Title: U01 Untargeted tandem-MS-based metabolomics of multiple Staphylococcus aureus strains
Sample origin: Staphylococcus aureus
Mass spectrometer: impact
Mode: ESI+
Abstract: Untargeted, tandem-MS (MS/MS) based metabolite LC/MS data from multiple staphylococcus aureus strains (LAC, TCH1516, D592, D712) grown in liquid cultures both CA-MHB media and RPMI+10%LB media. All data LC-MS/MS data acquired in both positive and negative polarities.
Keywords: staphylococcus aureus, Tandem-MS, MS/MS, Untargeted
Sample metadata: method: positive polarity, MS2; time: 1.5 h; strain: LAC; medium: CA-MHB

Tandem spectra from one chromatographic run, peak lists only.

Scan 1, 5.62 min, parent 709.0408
m/z 155.1142 | intensity 19
m/z 183.1465 | intensity 29
m/z 200.1379 | intensity 100
m/z 211.1428 | intensity 18
m/z 228.1329 | intensity 16
m/z 229.1546 | intensity 26
m/z 245.1140 | intensity 50
m/z 633.0006 | intensity 51
m/z 633.3334 | intensity 40
m/z 633.6666 | intensity 33

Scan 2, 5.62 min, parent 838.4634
m/z 245.1120 | intensity 100
m/z 246.1154 | intensity 11
m/z 340.1604 | intensity 13
m/z 342.1787 | intensity 12
m/z 453.2452 | intensity 14
m/z 455.2642 | intensity 14
m/z 583.3231 | intensity 34
m/z 653.3606 | intensity 12
m/z 821.4205 | intensity 23
m/z 827.4279 | intensity 13

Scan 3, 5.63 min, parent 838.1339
m/z 226.1176 | intensity 13
m/z 245.1113 | intensity 100
m/z 246.1148 | intensity 13
m/z 340.1589 | intensity 17
m/z 342.1796 | intensity 15
m/z 453.2439 | intensity 15
m/z 455.2644 | intensity 16
m/z 583.3229 | intensity 31
m/z 584.3252 | intensity 13
m/z 821.4174 | intensity 19

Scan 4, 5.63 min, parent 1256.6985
m/z 245.1168 | intensity 87
m/z 373.1726 | intensity 15
m/z 453.2430 | intensity 15
m/z 583.3325 | intensity 53
m/z 584.3356 | intensity 16
m/z 653.3706 | intensity 52
m/z 654.3711 | intensity 19
m/z 827.4378 | intensity 100
m/z 828.4427 | intensity 53
m/z 829.4380 | intensity 17

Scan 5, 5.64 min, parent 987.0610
m/z 245.1133 | intensity 100
m/z 246.1179 | intensity 14
m/z 342.1835 | intensity 10
m/z 455.2623 | intensity 8
m/z 472.3050 | intensity 6
m/z 583.3277 | intensity 32
m/z 584.3253 | intensity 12
m/z 751.4431 | intensity 7
m/z 827.4360 | intensity 27
m/z 828.4351 | intensity 10

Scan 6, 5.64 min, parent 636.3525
m/z 183.1501 | intensity 38
m/z 199.1048 | intensity 57
m/z 211.1397 | intensity 41
m/z 219.1478 | intensity 49
m/z 227.1013 | intensity 73
m/z 245.1245 | intensity 63
m/z 247.1414 | intensity 63
m/z 342.1805 | intensity 38
m/z 344.1811 | intensity 100
m/z 455.2617 | intensity 38

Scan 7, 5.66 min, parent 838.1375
m/z 245.1120 | intensity 100
m/z 340.1607 | intensity 12
m/z 342.1791 | intensity 11
m/z 453.2438 | intensity 14
m/z 455.2645 | intensity 13
m/z 583.3249 | intensity 33
m/z 584.3282 | intensity 10
m/z 653.3625 | intensity 17
m/z 821.4223 | intensity 19
m/z 827.4329 | intensity 12

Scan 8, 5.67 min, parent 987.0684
m/z 245.1109 | intensity 100
m/z 246.1127 | intensity 14
m/z 342.1785 | intensity 10
m/z 355.1582 | intensity 11
m/z 455.2630 | intensity 11
m/z 472.2913 | intensity 8
m/z 583.3221 | intensity 32
m/z 584.3248 | intensity 12
m/z 827.4274 | intensity 26
m/z 828.4323 | intensity 7

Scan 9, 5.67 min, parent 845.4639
m/z 229.1537 | intensity 11
m/z 245.1119 | intensity 94
m/z 246.1152 | intensity 12
m/z 340.1606 | intensity 12
m/z 453.2415 | intensity 14
m/z 455.2650 | intensity 11
m/z 583.3209 | intensity 30
m/z 653.3628 | intensity 16
m/z 827.4350 | intensity 11
m/z 843.4004 | intensity 100

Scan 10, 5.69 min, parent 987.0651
m/z 245.1101 | intensity 100
m/z 246.1142 | intensity 14
m/z 342.1801 | intensity 14
m/z 455.2614 | intensity 8
m/z 583.3223 | intensity 32
m/z 584.3303 | intensity 13
m/z 827.4297 | intensity 24
m/z 828.4352 | intensity 10
m/z 984.4764 | intensity 6
m/z 985.4863 | intensity 6

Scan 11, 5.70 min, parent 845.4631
m/z 229.1569 | intensity 19
m/z 230.1140 | intensity 15
m/z 245.1119 | intensity 98
m/z 340.1626 | intensity 17
m/z 453.2442 | intensity 15
m/z 583.3183 | intensity 24
m/z 584.3372 | intensity 14
m/z 653.3486 | intensity 17
m/z 843.2967 | intensity 26
m/z 843.4103 | intensity 100

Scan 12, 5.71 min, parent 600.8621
m/z 120.0789 | intensity 9
m/z 127.0827 | intensity 7
m/z 155.0811 | intensity 20
m/z 183.1491 | intensity 15
m/z 229.1532 | intensity 100
m/z 230.1534 | intensity 11
m/z 245.1260 | intensity 8
m/z 251.1459 | intensity 11
m/z 348.1986 | intensity 11
m/z 392.2240 | intensity 9

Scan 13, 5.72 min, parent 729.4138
m/z 199.1042 | intensity 31
m/z 200.1379 | intensity 92
m/z 227.1013 | intensity 48
m/z 245.1219 | intensity 29
m/z 344.1799 | intensity 100
m/z 345.1822 | intensity 30
m/z 455.2635 | intensity 48
m/z 583.3225 | intensity 78
m/z 584.3306 | intensity 36
m/z 638.3517 | intensity 30

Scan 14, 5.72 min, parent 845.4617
m/z 169.1298 | intensity 18
m/z 229.1516 | intensity 20
m/z 245.1108 | intensity 99
m/z 342.1920 | intensity 18
m/z 344.1877 | intensity 17
m/z 453.2451 | intensity 17
m/z 455.2665 | intensity 19
m/z 583.3281 | intensity 38
m/z 584.3259 | intensity 17
m/z 843.4003 | intensity 100

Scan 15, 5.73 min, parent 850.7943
m/z 173.1276 | intensity 21
m/z 226.1178 | intensity 48
m/z 229.1542 | intensity 80
m/z 245.1126 | intensity 100
m/z 340.1679 | intensity 41
m/z 583.3201 | intensity 35
m/z 584.3185 | intensity 28
m/z 749.4337 | intensity 45
m/z 749.9190 | intensity 32
m/z 784.0782 | intensity 34

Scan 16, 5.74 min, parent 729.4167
m/z 199.1061 | intensity 30
m/z 200.1380 | intensity 99
m/z 227.1020 | intensity 63
m/z 228.1325 | intensity 25
m/z 342.1814 | intensity 31
m/z 344.1798 | intensity 100
m/z 455.2635 | intensity 36
m/z 583.3234 | intensity 82
m/z 584.3279 | intensity 34
m/z 638.3518 | intensity 32

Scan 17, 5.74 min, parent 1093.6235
m/z 227.1003 | intensity 22
m/z 344.1794 | intensity 100
m/z 345.1830 | intensity 19
m/z 455.2604 | intensity 7
m/z 472.2382 | intensity 12
m/z 583.3213 | intensity 25
m/z 584.3259 | intensity 10
m/z 926.4983 | intensity 47
m/z 927.5026 | intensity 24
m/z 1032.6097 | intensity 7

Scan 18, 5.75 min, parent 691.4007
m/z 199.1063 | intensity 55
m/z 211.1462 | intensity 28
m/z 227.1043 | intensity 67
m/z 229.1185 | intensity 34
m/z 245.1299 | intensity 32
m/z 342.1803 | intensity 53
m/z 344.1819 | intensity 92
m/z 455.2715 | intensity 39
m/z 583.3273 | intensity 100
m/z 689.3582 | intensity 29

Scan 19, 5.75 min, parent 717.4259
m/z 197.1264 | intensity 27
m/z 199.1065 | intensity 38
m/z 211.1423 | intensity 20
m/z 227.1013 | intensity 67
m/z 310.2113 | intensity 31
m/z 344.1776 | intensity 100
m/z 409.2798 | intensity 30
m/z 455.2635 | intensity 24
m/z 508.3453 | intensity 23
m/z 583.3264 | intensity 37

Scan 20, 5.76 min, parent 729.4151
m/z 199.1060 | intensity 39
m/z 200.1376 | intensity 100
m/z 227.1010 | intensity 59
m/z 228.1326 | intensity 32
m/z 342.1799 | intensity 44
m/z 344.1812 | intensity 94
m/z 455.2652 | intensity 37
m/z 583.3221 | intensity 87
m/z 584.3284 | intensity 27
m/z 638.3515 | intensity 32

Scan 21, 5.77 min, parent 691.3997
m/z 199.1073 | intensity 49
m/z 211.1420 | intensity 27
m/z 227.0997 | intensity 59
m/z 229.1139 | intensity 35
m/z 245.1264 | intensity 34
m/z 342.1788 | intensity 30
m/z 344.1820 | intensity 94
m/z 455.2630 | intensity 55
m/z 583.3218 | intensity 100
m/z 584.3274 | intensity 39

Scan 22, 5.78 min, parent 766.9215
m/z 169.1318 | intensity 40
m/z 227.1009 | intensity 37
m/z 310.1382 | intensity 38
m/z 344.1797 | intensity 81
m/z 381.2117 | intensity 47
m/z 409.2061 | intensity 100
m/z 455.2636 | intensity 26
m/z 508.2749 | intensity 90
m/z 509.2772 | intensity 26
m/z 583.3241 | intensity 77

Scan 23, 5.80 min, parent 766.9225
m/z 169.1317 | intensity 38
m/z 227.1009 | intensity 47
m/z 310.1381 | intensity 36
m/z 344.1801 | intensity 74
m/z 381.2117 | intensity 55
m/z 409.2068 | intensity 100
m/z 455.2651 | intensity 24
m/z 508.2765 | intensity 71
m/z 583.3240 | intensity 81
m/z 584.3255 | intensity 26

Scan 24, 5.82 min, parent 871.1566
m/z 199.1059 | intensity 19
m/z 227.1012 | intensity 37
m/z 340.1603 | intensity 20
m/z 344.1796 | intensity 100
m/z 345.1830 | intensity 18
m/z 453.2430 | intensity 24
m/z 455.2622 | intensity 18
m/z 583.3220 | intensity 48
m/z 638.3491 | intensity 17
m/z 653.3591 | intensity 30

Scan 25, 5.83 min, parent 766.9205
m/z 169.1294 | intensity 33
m/z 227.1002 | intensity 43
m/z 310.1412 | intensity 32
m/z 344.1832 | intensity 95
m/z 381.2226 | intensity 31
m/z 409.2120 | intensity 100
m/z 455.2661 | intensity 37
m/z 508.2767 | intensity 82
m/z 583.3329 | intensity 80
m/z 584.3287 | intensity 37

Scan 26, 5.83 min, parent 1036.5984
m/z 199.1050 | intensity 10
m/z 227.1015 | intensity 27
m/z 344.1807 | intensity 100
m/z 345.1835 | intensity 18
m/z 455.2644 | intensity 8
m/z 583.3236 | intensity 25
m/z 584.3322 | intensity 11
m/z 751.4420 | intensity 8
m/z 926.5084 | intensity 19
m/z 927.5135 | intensity 15

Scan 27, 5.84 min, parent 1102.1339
m/z 227.1015 | intensity 19
m/z 344.1803 | intensity 100
m/z 345.1840 | intensity 16
m/z 472.2438 | intensity 8
m/z 583.3250 | intensity 26
m/z 584.3248 | intensity 9
m/z 926.4982 | intensity 37
m/z 927.4968 | intensity 18
m/z 990.5524 | intensity 14
m/z 991.0444 | intensity 13

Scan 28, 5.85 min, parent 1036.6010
m/z 199.1054 | intensity 8
m/z 227.1012 | intensity 25
m/z 342.1810 | intensity 7
m/z 344.1802 | intensity 100
m/z 345.1833 | intensity 18
m/z 455.2645 | intensity 9
m/z 583.3212 | intensity 26
m/z 584.3292 | intensity 9
m/z 926.4973 | intensity 25
m/z 927.4990 | intensity 15

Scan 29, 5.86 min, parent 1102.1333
m/z 227.1012 | intensity 21
m/z 344.1793 | intensity 100
m/z 345.1849 | intensity 15
m/z 583.3200 | intensity 19
m/z 594.3243 | intensity 13
m/z 926.5007 | intensity 29
m/z 927.5024 | intensity 15
m/z 1083.5558 | intensity 55
m/z 1084.5552 | intensity 42
m/z 1085.5629 | intensity 15

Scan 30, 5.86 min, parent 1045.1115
m/z 227.1006 | intensity 26
m/z 245.1119 | intensity 9
m/z 344.1802 | intensity 100
m/z 345.1806 | intensity 16
m/z 455.2571 | intensity 8
m/z 472.2386 | intensity 10
m/z 583.3193 | intensity 24
m/z 584.3264 | intensity 8
m/z 926.4996 | intensity 28
m/z 927.5012 | intensity 19

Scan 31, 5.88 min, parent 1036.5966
m/z 199.1082 | intensity 8
m/z 227.1031 | intensity 19
m/z 342.1828 | intensity 8
m/z 344.1798 | intensity 100
m/z 345.1835 | intensity 20
m/z 472.2366 | intensity 8
m/z 583.3229 | intensity 26
m/z 584.3279 | intensity 7
m/z 926.5017 | intensity 29
m/z 927.4973 | intensity 12

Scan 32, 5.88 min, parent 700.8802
m/z 120.0755 | intensity 15
m/z 155.0782 | intensity 25
m/z 183.1459 | intensity 32
m/z 211.1412 | intensity 25
m/z 217.1279 | intensity 17
m/z 229.1534 | intensity 100
m/z 244.1268 | intensity 14
m/z 245.1260 | intensity 15
m/z 286.1720 | intensity 20
m/z 383.2256 | intensity 40

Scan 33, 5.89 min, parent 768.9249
m/z 217.1297 | intensity 17
m/z 227.1003 | intensity 34
m/z 228.1333 | intensity 20
m/z 229.1544 | intensity 29
m/z 245.1120 | intensity 100
m/z 310.2112 | intensity 20
m/z 342.1803 | intensity 19
m/z 344.1776 | intensity 57
m/z 455.2663 | intensity 23
m/z 583.3176 | intensity 37

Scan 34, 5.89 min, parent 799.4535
m/z 199.1051 | intensity 26
m/z 227.1023 | intensity 32
m/z 229.1532 | intensity 56
m/z 263.1369 | intensity 45
m/z 310.2126 | intensity 44
m/z 344.1816 | intensity 62
m/z 360.1891 | intensity 100
m/z 361.1913 | intensity 26
m/z 583.3250 | intensity 33
m/z 584.3223 | intensity 30

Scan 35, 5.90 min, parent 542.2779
m/z 136.0729 | intensity 100
m/z 155.0820 | intensity 84
m/z 183.1468 | intensity 67
m/z 187.1023 | intensity 52
m/z 213.0852 | intensity 77
m/z 217.1298 | intensity 48
m/z 229.1538 | intensity 46
m/z 284.1560 | intensity 50
m/z 312.1545 | intensity 55
m/z 475.2169 | intensity 50

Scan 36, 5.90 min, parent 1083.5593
m/z 337.2231 | intensity 11
m/z 344.1792 | intensity 13
m/z 365.2168 | intensity 11
m/z 583.3188 | intensity 6
m/z 609.3345 | intensity 9
m/z 676.3660 | intensity 6
m/z 719.3375 | intensity 9
m/z 1055.5566 | intensity 7
m/z 1056.5563 | intensity 7
m/z 1083.5504 | intensity 100

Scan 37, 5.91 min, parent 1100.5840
m/z 337.2210 | intensity 6
m/z 344.1786 | intensity 16
m/z 365.2134 | intensity 6
m/z 583.3235 | intensity 8
m/z 609.3357 | intensity 7
m/z 719.3374 | intensity 5
m/z 1055.5577 | intensity 6
m/z 1083.5482 | intensity 100
m/z 1084.5535 | intensity 55
m/z 1085.5546 | intensity 18

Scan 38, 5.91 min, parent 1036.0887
m/z 245.1108 | intensity 100
m/z 344.1800 | intensity 24
m/z 583.3205 | intensity 61
m/z 584.3198 | intensity 17
m/z 638.3450 | intensity 30
m/z 827.4274 | intensity 43
m/z 828.4298 | intensity 23
m/z 848.4362 | intensity 14
m/z 1032.6024 | intensity 23
m/z 1033.6110 | intensity 14

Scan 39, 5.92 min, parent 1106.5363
m/z 227.0988 | intensity 9
m/z 245.1075 | intensity 8
m/z 344.1775 | intensity 62
m/z 345.1804 | intensity 11
m/z 583.3196 | intensity 14
m/z 584.3261 | intensity 7
m/z 926.4987 | intensity 19
m/z 927.4860 | intensity 7
m/z 1085.5620 | intensity 8
m/z 1106.5330 | intensity 100

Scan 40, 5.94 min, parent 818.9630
m/z 199.1070 | intensity 47
m/z 227.0999 | intensity 43
m/z 229.1529 | intensity 66
m/z 245.1177 | intensity 44
m/z 344.1788 | intensity 100
m/z 413.2295 | intensity 45
m/z 455.2650 | intensity 34
m/z 583.3300 | intensity 34
m/z 816.4133 | intensity 51
m/z 817.4074 | intensity 40

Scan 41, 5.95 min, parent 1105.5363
m/z 199.1036 | intensity 2
m/z 229.1518 | intensity 2
m/z 344.1818 | intensity 6
m/z 345.1837 | intensity 2
m/z 583.3250 | intensity 2
m/z 926.4984 | intensity 2
m/z 1084.5549 | intensity 10
m/z 1085.5555 | intensity 10
m/z 1086.5548 | intensity 3
m/z 1105.5364 | intensity 100

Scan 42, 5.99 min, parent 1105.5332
m/z 229.1494 | intensity 13
m/z 244.1233 | intensity 6
m/z 326.2063 | intensity 7
m/z 337.2206 | intensity 6
m/z 344.1775 | intensity 8
m/z 527.2766 | intensity 12
m/z 540.2013 | intensity 5
m/z 670.2908 | intensity 5
m/z 1084.5835 | intensity 5
m/z 1105.5343 | intensity 100

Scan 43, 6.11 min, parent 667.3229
m/z 185.0680 | intensity 5
m/z 264.1117 | intensity 72
m/z 265.1093 | intensity 10
m/z 292.1084 | intensity 94
m/z 293.1103 | intensity 14
m/z 437.1953 | intensity 9
m/z 438.1896 | intensity 5
m/z 540.0045 | intensity 6
m/z 622.0277 | intensity 100
m/z 623.0420 | intensity 5

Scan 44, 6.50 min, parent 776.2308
m/z 223.0618 | intensity 35
m/z 285.0063 | intensity 21
m/z 299.0607 | intensity 36
m/z 341.0157 | intensity 17
m/z 355.0679 | intensity 100
m/z 356.0715 | intensity 29
m/z 357.0659 | intensity 24
m/z 359.0272 | intensity 37
m/z 371.1001 | intensity 25
m/z 429.0870 | intensity 28

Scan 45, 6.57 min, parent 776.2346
m/z 223.0634 | intensity 23
m/z 285.0132 | intensity 37
m/z 299.0601 | intensity 44
m/z 341.0143 | intensity 21
m/z 355.0691 | intensity 100
m/z 356.0696 | intensity 53
m/z 357.0656 | intensity 19
m/z 359.0251 | intensity 59
m/z 371.1023 | intensity 60
m/z 429.0875 | intensity 22

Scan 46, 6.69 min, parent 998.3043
m/z 223.0629 | intensity 28
m/z 299.0602 | intensity 35
m/z 341.0215 | intensity 25
m/z 355.0666 | intensity 100
m/z 356.0707 | intensity 22
m/z 359.0261 | intensity 43
m/z 360.0266 | intensity 17
m/z 371.0980 | intensity 52
m/z 429.0868 | intensity 39
m/z 431.0906 | intensity 17

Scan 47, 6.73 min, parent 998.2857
m/z 281.0493 | intensity 15
m/z 299.0621 | intensity 27
m/z 341.0190 | intensity 21
m/z 355.0689 | intensity 100
m/z 356.0684 | intensity 21
m/z 357.0664 | intensity 16
m/z 359.0275 | intensity 26
m/z 371.0987 | intensity 45
m/z 429.0886 | intensity 34
m/z 430.0870 | intensity 14

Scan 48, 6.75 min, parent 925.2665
m/z 223.0588 | intensity 17
m/z 285.0068 | intensity 17
m/z 299.0578 | intensity 30
m/z 355.0689 | intensity 100
m/z 356.0668 | intensity 44
m/z 371.0981 | intensity 48
m/z 372.0987 | intensity 17
m/z 373.0941 | intensity 18
m/z 429.0873 | intensity 27
m/z 430.0862 | intensity 21

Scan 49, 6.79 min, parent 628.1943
m/z 223.0613 | intensity 58
m/z 225.0423 | intensity 29
m/z 266.9971 | intensity 21
m/z 281.0493 | intensity 22
m/z 285.0065 | intensity 36
m/z 299.0598 | intensity 47
m/z 355.0679 | intensity 100
m/z 356.0693 | intensity 30
m/z 359.0258 | intensity 21
m/z 371.0997 | intensity 20

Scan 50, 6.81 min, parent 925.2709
m/z 281.0472 | intensity 21
m/z 299.0602 | intensity 26
m/z 355.0668 | intensity 100
m/z 356.0691 | intensity 30
m/z 357.0651 | intensity 19
m/z 359.0278 | intensity 30
m/z 371.0938 | intensity 28
m/z 372.1020 | intensity 17
m/z 429.0867 | intensity 32
m/z 430.0854 | intensity 22

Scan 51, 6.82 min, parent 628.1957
m/z 223.0625 | intensity 57
m/z 225.0426 | intensity 40
m/z 281.0490 | intensity 20
m/z 285.0078 | intensity 38
m/z 299.0593 | intensity 45
m/z 355.0679 | intensity 100
m/z 356.0712 | intensity 27
m/z 357.0670 | intensity 18
m/z 359.0233 | intensity 26
m/z 371.1000 | intensity 25

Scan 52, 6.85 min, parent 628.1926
m/z 223.0608 | intensity 33
m/z 225.0434 | intensity 34
m/z 266.9976 | intensity 25
m/z 285.0081 | intensity 37
m/z 286.0062 | intensity 15
m/z 299.0580 | intensity 49
m/z 355.0682 | intensity 100
m/z 356.0709 | intensity 33
m/z 357.0658 | intensity 15
m/z 359.0300 | intensity 18

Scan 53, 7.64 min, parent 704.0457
m/z 96.9176 | intensity 7
m/z 129.0552 | intensity 7
m/z 327.9819 | intensity 7
m/z 456.5133 | intensity 7
m/z 602.0272 | intensity 12
m/z 643.9410 | intensity 10
m/z 644.0089 | intensity 100
m/z 645.0299 | intensity 15
m/z 646.0290 | intensity 17
m/z 685.9639 | intensity 7

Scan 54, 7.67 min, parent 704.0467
m/z 110.0723 | intensity 9
m/z 182.0806 | intensity 5
m/z 343.0473 | intensity 7
m/z 396.0410 | intensity 5
m/z 407.9190 | intensity 5
m/z 504.5575 | intensity 7
m/z 526.8430 | intensity 6
m/z 602.0193 | intensity 9
m/z 644.0151 | intensity 100
m/z 645.0125 | intensity 12

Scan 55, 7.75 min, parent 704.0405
m/z 266.1494 | intensity 5
m/z 270.0070 | intensity 5
m/z 456.8417 | intensity 6
m/z 464.5264 | intensity 5
m/z 580.8524 | intensity 5
m/z 602.0192 | intensity 10
m/z 622.0187 | intensity 11
m/z 644.0079 | intensity 100
m/z 645.0002 | intensity 12
m/z 646.0161 | intensity 8

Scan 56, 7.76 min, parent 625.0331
m/z 393.9746 | intensity 3
m/z 477.9962 | intensity 3
m/z 540.0087 | intensity 10
m/z 558.0145 | intensity 3
m/z 622.0331 | intensity 100
m/z 623.0334 | intensity 33

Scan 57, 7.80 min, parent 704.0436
m/z 404.0119 | intensity 5
m/z 456.7356 | intensity 5
m/z 581.9931 | intensity 8
m/z 592.1154 | intensity 5
m/z 602.0256 | intensity 13
m/z 644.0087 | intensity 100
m/z 645.0054 | intensity 16
m/z 677.5895 | intensity 7
m/z 679.8973 | intensity 6

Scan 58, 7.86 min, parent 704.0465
m/z 375.0719 | intensity 7
m/z 394.0223 | intensity 6
m/z 427.0348 | intensity 7
m/z 603.0106 | intensity 7
m/z 643.7921 | intensity 5
m/z 644.0052 | intensity 100
m/z 645.0107 | intensity 39

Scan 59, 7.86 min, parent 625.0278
m/z 477.9911 | intensity 5
m/z 540.0051 | intensity 13
m/z 558.0158 | intensity 4
m/z 622.0287 | intensity 100
m/z 623.0319 | intensity 29

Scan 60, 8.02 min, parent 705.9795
m/z 215.1060 | intensity 5
m/z 577.2687 | intensity 5
m/z 583.0128 | intensity 5
m/z 602.0299 | intensity 15
m/z 622.0187 | intensity 8
m/z 644.0085 | intensity 100
m/z 645.0078 | intensity 13
m/z 677.9919 | intensity 6
m/z 685.9758 | intensity 6
m/z 705.9827 | intensity 18

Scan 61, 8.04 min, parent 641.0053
m/z 125.9890 | intensity 69
m/z 331.0094 | intensity 41
m/z 368.0121 | intensity 31
m/z 376.9027 | intensity 29
m/z 412.9429 | intensity 34
m/z 414.9129 | intensity 30
m/z 491.0446 | intensity 31
m/z 568.4769 | intensity 30
m/z 597.9661 | intensity 49
m/z 602.0224 | intensity 100

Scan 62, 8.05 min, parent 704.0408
m/z 84.0779 | intensity 4
m/z 120.9197 | intensity 3
m/z 268.9363 | intensity 4
m/z 289.9160 | intensity 4
m/z 312.9655 | intensity 3
m/z 428.9303 | intensity 3
m/z 602.0211 | intensity 14
m/z 644.0109 | intensity 100
m/z 645.0104 | intensity 15
m/z 698.9721 | intensity 4

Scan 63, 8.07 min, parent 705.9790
m/z 74.9721 | intensity 4
m/z 456.0009 | intensity 4
m/z 456.0338 | intensity 4
m/z 487.8026 | intensity 4
m/z 601.9512 | intensity 4
m/z 602.0183 | intensity 7
m/z 622.0108 | intensity 4
m/z 644.0081 | intensity 100
m/z 645.0107 | intensity 21
m/z 705.9857 | intensity 18

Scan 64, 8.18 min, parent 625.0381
m/z 393.9702 | intensity 3
m/z 475.9931 | intensity 4
m/z 477.9886 | intensity 5
m/z 540.0067 | intensity 11
m/z 541.0087 | intensity 3
m/z 558.0181 | intensity 4
m/z 622.0289 | intensity 100
m/z 623.0337 | intensity 28

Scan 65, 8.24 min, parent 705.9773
m/z 343.9773 | intensity 5
m/z 469.1311 | intensity 6
m/z 494.9059 | intensity 7
m/z 521.0932 | intensity 7
m/z 602.0303 | intensity 7
m/z 622.0311 | intensity 6
m/z 644.0109 | intensity 100
m/z 645.0182 | intensity 21
m/z 685.9744 | intensity 9
m/z 705.9830 | intensity 43

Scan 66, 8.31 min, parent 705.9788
m/z 83.0195 | intensity 5
m/z 84.0771 | intensity 9
m/z 582.0269 | intensity 5
m/z 602.0104 | intensity 8
m/z 603.0352 | intensity 5
m/z 622.0331 | intensity 6
m/z 644.0105 | intensity 100
m/z 645.0146 | intensity 17
m/z 685.9692 | intensity 6
m/z 705.9882 | intensity 15

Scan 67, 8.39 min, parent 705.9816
m/z 417.9655 | intensity 5
m/z 456.0038 | intensity 6
m/z 534.8718 | intensity 6
m/z 556.9348 | intensity 6
m/z 602.0199 | intensity 23
m/z 644.0132 | intensity 100
m/z 645.0160 | intensity 16
m/z 646.0281 | intensity 6
m/z 669.9814 | intensity 5
m/z 705.9910 | intensity 24

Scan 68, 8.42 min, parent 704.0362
m/z 84.0797 | intensity 4
m/z 158.9642 | intensity 5
m/z 209.0909 | intensity 4
m/z 311.0538 | intensity 4
m/z 392.1198 | intensity 4
m/z 404.8174 | intensity 4
m/z 529.2157 | intensity 4
m/z 602.0048 | intensity 4
m/z 644.0101 | intensity 100
m/z 645.0162 | intensity 14

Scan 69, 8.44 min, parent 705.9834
m/z 359.8755 | intensity 5
m/z 380.9559 | intensity 6
m/z 448.8503 | intensity 5
m/z 479.9939 | intensity 5
m/z 582.0429 | intensity 5
m/z 602.0215 | intensity 14
m/z 622.0226 | intensity 10
m/z 644.0089 | intensity 100
m/z 645.0093 | intensity 27
m/z 705.9894 | intensity 14

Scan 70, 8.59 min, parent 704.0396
m/z 388.8683 | intensity 5
m/z 428.8735 | intensity 5
m/z 602.0292 | intensity 5
m/z 622.0297 | intensity 4
m/z 644.0118 | intensity 100
m/z 645.0076 | intensity 17
m/z 646.0086 | intensity 8
m/z 685.9584 | intensity 6

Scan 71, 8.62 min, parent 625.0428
m/z 393.9699 | intensity 4
m/z 477.9888 | intensity 4
m/z 540.0059 | intensity 13
m/z 558.0190 | intensity 4
m/z 622.0289 | intensity 100
m/z 623.0322 | intensity 31

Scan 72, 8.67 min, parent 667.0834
m/z 475.9827 | intensity 5
m/z 478.0071 | intensity 4
m/z 539.9973 | intensity 8
m/z 558.0272 | intensity 5
m/z 621.8652 | intensity 7
m/z 621.9354 | intensity 12
m/z 622.0244 | intensity 100
m/z 623.0358 | intensity 14
m/z 623.1171 | intensity 4
m/z 624.0300 | intensity 4

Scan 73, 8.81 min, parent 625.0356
m/z 477.9872 | intensity 5
m/z 540.0057 | intensity 10
m/z 558.0147 | intensity 4
m/z 622.0290 | intensity 100
m/z 623.0330 | intensity 29

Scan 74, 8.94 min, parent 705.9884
m/z 128.0714 | intensity 5
m/z 175.0364 | intensity 5
m/z 528.8167 | intensity 4
m/z 540.0140 | intensity 5
m/z 553.2449 | intensity 5
m/z 602.0114 | intensity 7
m/z 622.0176 | intensity 9
m/z 644.0092 | intensity 100
m/z 645.0103 | intensity 21
m/z 646.0170 | intensity 7

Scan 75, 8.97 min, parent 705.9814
m/z 273.0666 | intensity 5
m/z 340.9295 | intensity 4
m/z 399.8820 | intensity 4
m/z 602.0262 | intensity 21
m/z 622.0242 | intensity 5
m/z 644.0109 | intensity 100
m/z 645.0140 | intensity 15
m/z 646.0135 | intensity 6
m/z 685.9821 | intensity 4
m/z 705.9871 | intensity 30

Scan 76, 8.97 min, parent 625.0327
m/z 393.9687 | intensity 3
m/z 475.9914 | intensity 3
m/z 477.9886 | intensity 5
m/z 540.0046 | intensity 12
m/z 558.0132 | intensity 4
m/z 622.0280 | intensity 100
m/z 623.0314 | intensity 28

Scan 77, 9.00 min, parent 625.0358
m/z 477.9888 | intensity 5
m/z 540.0056 | intensity 13
m/z 558.0165 | intensity 5
m/z 622.0283 | intensity 100
m/z 623.0310 | intensity 29

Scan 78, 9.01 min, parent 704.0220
m/z 456.9972 | intensity 3
m/z 516.9236 | intensity 3
m/z 543.1143 | intensity 3
m/z 578.0250 | intensity 4
m/z 602.0156 | intensity 9
m/z 643.7954 | intensity 3
m/z 643.9897 | intensity 100
m/z 644.9923 | intensity 12
m/z 665.9498 | intensity 3
